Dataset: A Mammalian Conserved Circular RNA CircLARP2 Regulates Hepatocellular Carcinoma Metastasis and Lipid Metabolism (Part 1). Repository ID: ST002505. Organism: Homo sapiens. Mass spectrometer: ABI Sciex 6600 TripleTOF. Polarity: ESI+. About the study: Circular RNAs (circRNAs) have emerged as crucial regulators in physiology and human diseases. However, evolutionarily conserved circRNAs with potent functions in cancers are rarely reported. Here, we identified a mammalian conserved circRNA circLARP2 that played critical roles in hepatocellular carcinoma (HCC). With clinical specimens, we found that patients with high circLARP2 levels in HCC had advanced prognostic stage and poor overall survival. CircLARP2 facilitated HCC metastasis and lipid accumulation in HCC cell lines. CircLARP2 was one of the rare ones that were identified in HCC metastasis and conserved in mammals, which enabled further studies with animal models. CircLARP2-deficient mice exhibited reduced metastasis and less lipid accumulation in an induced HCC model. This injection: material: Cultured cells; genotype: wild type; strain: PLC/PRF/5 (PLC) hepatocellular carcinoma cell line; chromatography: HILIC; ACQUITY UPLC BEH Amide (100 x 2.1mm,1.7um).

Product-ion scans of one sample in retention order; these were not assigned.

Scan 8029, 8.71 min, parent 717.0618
70.0634;60%
72.0761;40%
84.0405;40%
84.0496;40%
84.0844;100%
86.0922;80%
86.1000;80%
87.0532;40%
102.0528;40%
104.0527;100%
120.0802;40%
129.0976;40%
136.0790;80%
149.0744;40%
186.1219;40%
187.1490;60%
229.1129;40%
229.1277;40%
260.1147;80%
400.2625;40%
542.2968;20%
546.3228;20%
557.3049;20%
558.0118;20%
564.0095;20%
564.3265;20%
564.3599;20%
570.0090;20%
580.2673;20%
594.0198;20%
594.2870;20%
602.3749;20%
606.3857;20%
618.4106;40%
619.3510;20%
653.3858;40%

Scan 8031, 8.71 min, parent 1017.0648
184.0686;67%
184.0839;33%
857.1572;33%
857.2847;100%
857.3711;67%
933.6520;33%
998.9338;33%

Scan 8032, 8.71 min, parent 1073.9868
857.3547;75%
857.4781;50%
1055.9661;50%
1070.5002;50%
1070.5968;100%
1070.6520;50%
1070.6796;75%
1070.7118;100%
1070.8359;75%
1070.8544;100%
1070.9463;75%
1071.0106;50%
1071.1165;50%
1071.7098;50%
1072.2067;50%

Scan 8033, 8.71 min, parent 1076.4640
184.0686;4%
184.0801;8%
857.1489;4%
1070.1141;4%
1070.9692;4%
1072.2020;4%
1072.3632;4%
1072.9246;4%
1073.0397;4%
1073.0903;4%
1073.1455;4%
1073.2837;4%
1073.3344;4%
1073.5967;4%
1073.8408;8%
1073.9329;4%
1073.9651;8%
1074.0895;21%
1074.2184;17%
1074.2552;4%
1074.3566;17%
1074.4349;4%
1076.4625;100%

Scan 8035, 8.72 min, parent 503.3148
97.0285;33%
100.0723;67%
104.1129;100%
117.1099;33%
127.0810;33%
169.0906;33%
206.0487;67%
222.0281;33%
228.1588;33%
290.1674;67%
354.0518;33%
354.0730;67%
357.2186;33%
375.2184;100%
425.9966;33%
486.2661;33%

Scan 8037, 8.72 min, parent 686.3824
104.1029;11%
184.0629;11%
206.0527;11%
222.0323;11%
250.0872;11%
296.9617;11%
341.0118;11%
343.0285;11%
389.2013;11%
429.0706;11%
431.0873;11%
450.0189;11%
503.3229;100%
503.3701;11%
564.0428;23%
599.2543;11%
608.2592;11%
608.3424;11%
642.2946;11%
684.2557;11%
686.3820;80%

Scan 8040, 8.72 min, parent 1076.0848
855.5822;20%
857.1448;20%
857.2682;40%
857.3588;40%
857.3835;60%
857.4658;20%
857.5686;40%
933.7937;40%
933.9139;20%
934.0986;40%
974.0417;20%
1073.4540;20%
1074.0802;20%
1076.0938;100%

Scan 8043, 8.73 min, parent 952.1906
949.3326;4%
949.4322;4%
949.4625;3%
949.4841;2%
949.5491;4%
949.6530;3%
949.7050;2%
952.1793;100%

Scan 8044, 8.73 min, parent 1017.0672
367.1288;19%
951.6981;19%
952.1707;19%
952.3007;39%
952.3961;77%
952.5219;58%
952.5826;19%
952.6346;58%
952.7474;19%
952.8298;19%
967.5605;19%
1017.0817;100%

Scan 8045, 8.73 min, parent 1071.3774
184.0742;60%
952.4048;60%
952.5219;80%
1067.8478;80%
1068.0039;80%
1068.0544;100%
1068.0957;80%
1068.1554;60%
1068.2244;80%
1068.3805;100%
1068.4769;60%
1068.5092;80%

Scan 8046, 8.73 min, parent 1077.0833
104.1014;2%
1044.1528;2%
1068.5551;2%
1071.0784;4%
1071.1151;2%
1071.1887;2%
1071.2163;2%
1071.2899;2%
1071.3451;5%
1071.4371;7%
1071.4923;7%
1071.5935;5%
1071.7039;5%
1071.7269;2%
1071.8373;2%
1071.9615;2%
1072.3158;2%
1072.5690;2%
1073.4712;2%
1073.7888;2%
1075.0325;2%
1075.3274;2%
1077.0930;100%

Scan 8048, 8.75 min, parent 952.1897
949.2936;3%
949.3499;5%
949.4062;4%
949.4711;2%
949.5491;6%
949.6660;13%
949.7872;2%
950.4023;2%
952.1837;100%

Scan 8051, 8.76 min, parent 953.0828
70.0599;1%
104.0527;1%
129.1023;1%
260.1055;2%
779.8876;1%
934.0766;2%
949.6320;1%
949.7446;2%
949.7965;1%
949.8442;1%
949.8658;3%
949.9265;1%
950.0607;1%
950.1083;6%
950.1907;1%
950.8708;1%
951.1655;1%
951.3909;1%
953.0820;100%

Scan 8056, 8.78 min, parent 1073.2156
184.0682;4%
781.4212;2%
781.5037;2%
819.9123;2%
953.5228;2%
975.2896;2%
1037.6730;2%
1065.1481;2%
1067.1853;2%
1069.7024;2%
1069.8586;4%
1069.9138;2%
1069.9597;2%
1069.9919;10%
1070.1023;6%
1070.1528;2%
1070.2310;2%
1073.2028;100%

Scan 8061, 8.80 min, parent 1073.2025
184.0609;2%
367.1316;1%
914.5482;1%
951.5986;1%
952.9777;1%
955.6430;1%
957.0466;1%
1044.9889;1%
1055.1296;1%
1055.2484;1%
1069.8098;1%
1069.8925;1%
1069.9614;1%
1069.9983;2%
1070.0947;2%
1070.1132;1%
1070.2280;1%
1071.0879;1%
1071.5846;1%
1071.6813;2%
1073.2045;100%

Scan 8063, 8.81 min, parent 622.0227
70.0599;7%
70.0634;9%
84.0456;4%
84.0791;4%
104.1057;4%
153.0953;4%
155.0803;4%
184.0685;4%
195.0802;4%
195.0979;4%
206.0546;4%
229.0915;4%
240.8603;4%
244.2196;4%
326.1396;4%
389.1262;4%
425.9876;4%
474.2773;3%
482.7675;3%
485.7671;3%
491.0589;3%
505.9205;3%
506.9704;3%
508.0024;4%
508.0404;3%
523.8847;3%
524.0745;3%
527.2706;3%
532.2773;4%
551.2405;3%
555.0412;3%
589.3127;3%
603.8378;3%
604.0104;3%
620.1238;4%
622.0219;100%

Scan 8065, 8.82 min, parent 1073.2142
184.0666;1%
184.0800;1%
1055.1757;1%
1069.5986;1%
1069.6952;1%
1069.7366;1%
1069.7917;1%
1069.8699;1%
1069.9066;1%
1069.9709;1%
1069.9985;1%
1070.0905;1%
1070.1134;1%
1070.2192;1%
1070.2375;1%
1070.4260;1%
1073.2094;100%

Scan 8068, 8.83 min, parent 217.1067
45.0304;67%
46.0660;67%
55.0527;67%
59.0472;33%
69.0695;33%
70.0622;33%
83.0413;33%
83.0489;67%
84.0804;33%
101.0615;67%
111.0394;67%
111.0468;67%
113.0549;33%
129.0704;33%
155.0681;100%
173.0753;33%
199.1067;33%

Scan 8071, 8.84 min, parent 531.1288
70.0681;4%
86.0961;5%
184.0743;100%
206.0487;3%

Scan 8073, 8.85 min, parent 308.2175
70.0634;100%
72.0856;26%
76.0410;26%
83.0823;26%
84.0444;26%
87.0479;26%
96.0564;26%
98.0972;26%
112.1081;26%
113.0266;26%
124.0733;26%
142.0844;26%
146.9834;26%
162.0232;50%
234.1321;26%
240.8626;26%
241.1113;50%
241.2924;26%
241.7925;26%
241.8056;26%
245.3013;26%
248.9262;26%

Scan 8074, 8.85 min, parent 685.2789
70.0622;6%
184.0724;6%
203.1162;6%
221.0826;6%
221.1119;6%
222.0846;12%
246.0986;6%
246.1163;12%
246.1251;12%
263.1490;91%
263.1741;6%
282.0551;6%
341.0065;6%
342.0115;6%
429.0764;12%
430.0957;24%
510.2030;6%
564.2396;6%
564.2763;6%
565.2782;6%
569.0598;6%
598.2328;6%
598.2604;12%
598.2810;6%
607.3029;100%
607.3549;6%
618.8019;6%
623.8844;6%
639.2886;6%
639.3099;6%
641.2656;69%
641.3475;12%
683.1017;6%

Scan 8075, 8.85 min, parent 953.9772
104.1086;1%
184.0667;1%
260.1010;1%
685.2593;1%
704.4055;1%
704.7263;1%
731.4116;1%
819.9221;1%
838.5278;1%
856.0424;1%
856.0794;1%
893.9661;1%
894.9873;1%
903.0391;1%
903.9810;1%
904.0443;1%
904.9741;1%
918.0751;1%
935.7956;1%
936.0621;1%
950.8712;1%
950.9882;1%
951.1008;1%
951.1745;1%
951.2178;1%
951.2698;1%
951.3175;2%
951.3955;1%
951.4215;1%
951.8246;1%
951.9547;1%
952.1542;1%
952.2496;1%
953.9675;100%

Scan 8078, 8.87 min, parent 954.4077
936.2210;1%
951.0919;1%
951.2003;1%
951.2177;1%
951.3303;2%
951.4257;1%
951.5774;1%
951.6684;1%
951.9069;1%
954.4144;100%

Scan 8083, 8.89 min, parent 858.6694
72.0761;2%
86.1026;3%
104.0527;2%
104.1044;2%
229.1299;2%
260.1057;3%
260.1238;3%
602.6888;2%
635.3653;3%
635.6983;2%
678.3651;2%
678.3981;3%
678.7165;3%
678.7311;3%
679.0350;2%
679.0570;2%
679.3939;2%
685.8851;3%
686.1170;2%
686.1317;4%
686.3784;2%
686.6581;2%
731.4499;2%
818.8364;2%
818.9249;2%
818.9409;3%
819.0656;4%
819.1943;11%
819.3069;3%
819.4598;3%
819.5684;2%
835.0729;2%
855.9852;2%
856.3018;4%
857.0750;3%
858.6719;100%

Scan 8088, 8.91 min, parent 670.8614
70.0622;4%
175.1149;4%
184.0705;4%
583.3007;10%
583.3245;4%
583.8133;16%
584.3397;3%
638.8234;3%
639.3314;3%
648.3273;4%
648.3595;5%
661.3480;27%
661.8685;100%
662.3675;19%

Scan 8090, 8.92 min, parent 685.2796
70.0645;1%
221.0803;1%
246.1204;1%
263.1464;23%
356.0849;1%
429.0875;1%
429.1049;1%
430.0719;1%
430.0952;1%
430.1127;1%
564.2589;1%
598.2527;5%
607.3091;17%
641.2826;21%
668.2747;1%
683.1009;1%
683.1633;1%
685.2695;100%

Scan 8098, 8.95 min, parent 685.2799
70.0645;4%
176.0885;3%
184.0702;3%
221.0781;3%
221.1304;3%
246.1269;5%
263.1440;100%
295.0947;4%
341.0216;3%
429.0961;5%
430.0747;4%
430.0951;4%
466.2108;3%
510.1959;3%
564.2588;7%
598.2629;15%
607.3020;70%
641.2932;85%
668.2418;4%
683.1375;5%
683.1669;4%

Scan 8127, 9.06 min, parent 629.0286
70.0668;67%
84.0430;33%
86.0920;33%
104.1041;100%
184.0702;33%
206.0503;52%
226.1126;33%
347.9801;33%
373.9993;33%
389.1091;86%
411.1187;33%
433.0669;33%
433.0844;33%
433.1020;52%
453.9855;33%
471.9812;33%
509.0982;33%
513.0246;33%
513.0437;33%
513.0660;33%
530.9385;33%
531.0454;67%
531.0843;86%
592.8582;19%
610.8705;33%
610.9816;33%
611.3186;19%
620.3434;19%
624.7963;19%
626.3217;19%
629.0360;33%

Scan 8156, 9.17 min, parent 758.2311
70.0609;25%
72.0783;25%
104.0454;25%
104.1027;25%
184.0683;25%
206.0645;25%
221.0760;25%
221.0948;25%
222.0109;25%
281.0478;75%
281.0667;75%
355.0619;50%
429.0873;75%
503.0887;50%
503.1075;100%
503.1202;50%
722.3331;25%
758.2317;75%

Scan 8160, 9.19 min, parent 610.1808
70.0633;36%
71.0679;8%
73.0443;8%
86.0933;28%
86.0986;8%
104.0526;8%
104.1071;14%
110.0730;8%
120.0785;14%
120.0892;8%
136.0640;8%
147.0582;8%
147.0735;8%
155.0714;8%
184.0646;94%
206.0585;22%
221.0824;22%
222.0278;14%
267.0014;14%
281.0409;22%
355.0753;100%
383.9540;8%
400.9875;14%
452.9473;8%
488.8097;8%
489.0551;8%
493.9525;8%
511.9178;8%
512.0291;8%
514.7769;8%
565.2507;8%
573.8594;8%
573.8998;22%
577.1192;14%
591.8906;14%
610.1798;22%

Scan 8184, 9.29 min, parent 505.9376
70.0621;24%
84.0881;14%
86.0972;24%
97.0255;14%
98.0567;14%
104.1099;24%
104.1128;14%
129.0990;14%
136.0591;24%
184.0798;14%
206.0504;24%
233.0000;24%
235.1068;14%
278.0617;14%
278.0781;38%
280.8901;14%
282.1633;14%
282.8553;14%
284.0240;24%
296.9661;14%
322.0134;14%
324.8590;14%
326.8909;14%
348.8931;24%
377.0329;24%
377.0547;100%
385.9777;48%
427.7437;24%
427.9879;14%
428.9827;14%
460.1051;14%
461.0430;14%
469.9778;14%
483.7586;14%
487.9339;14%
488.0612;14%

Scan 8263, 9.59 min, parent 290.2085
56.0477;33%
72.0784;33%
74.0603;33%
84.0804;33%
86.0516;33%
88.0761;33%
99.0821;33%
176.0904;67%
222.0445;33%
222.2623;33%
222.8241;33%
223.0612;33%
225.1755;33%
226.7428;67%
226.9375;33%
227.2297;67%
229.0997;33%
229.2721;33%
242.2403;100%
242.2557;100%
242.2622;100%
242.2753;33%
244.1161;33%

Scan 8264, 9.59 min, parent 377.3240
89.0600;100%

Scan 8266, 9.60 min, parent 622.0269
70.0633;1%
110.0686;1%
195.0958;1%
229.0912;1%
298.1248;1%
407.9283;1%
425.9843;1%
539.9587;1%
539.9751;3%
543.8744;1%
585.9807;1%
603.9546;1%
620.0777;1%
622.0317;100%

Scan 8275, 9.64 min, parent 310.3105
59.0526;50%
101.0558;50%
168.9663;50%
176.9905;100%
177.0036;50%
178.0952;50%
184.0685;50%
251.1147;50%

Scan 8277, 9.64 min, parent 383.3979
46.0622;100%
57.0484;16%
72.0832;16%
155.0873;16%
164.9319;16%
183.0804;16%
206.0647;33%
215.1328;16%
263.1420;16%
348.1667;16%

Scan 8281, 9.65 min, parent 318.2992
81.0404;100%

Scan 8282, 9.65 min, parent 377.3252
306.1904;100%

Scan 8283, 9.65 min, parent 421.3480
206.0505;100%

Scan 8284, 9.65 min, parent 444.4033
135.0203;100%
152.0520;100%
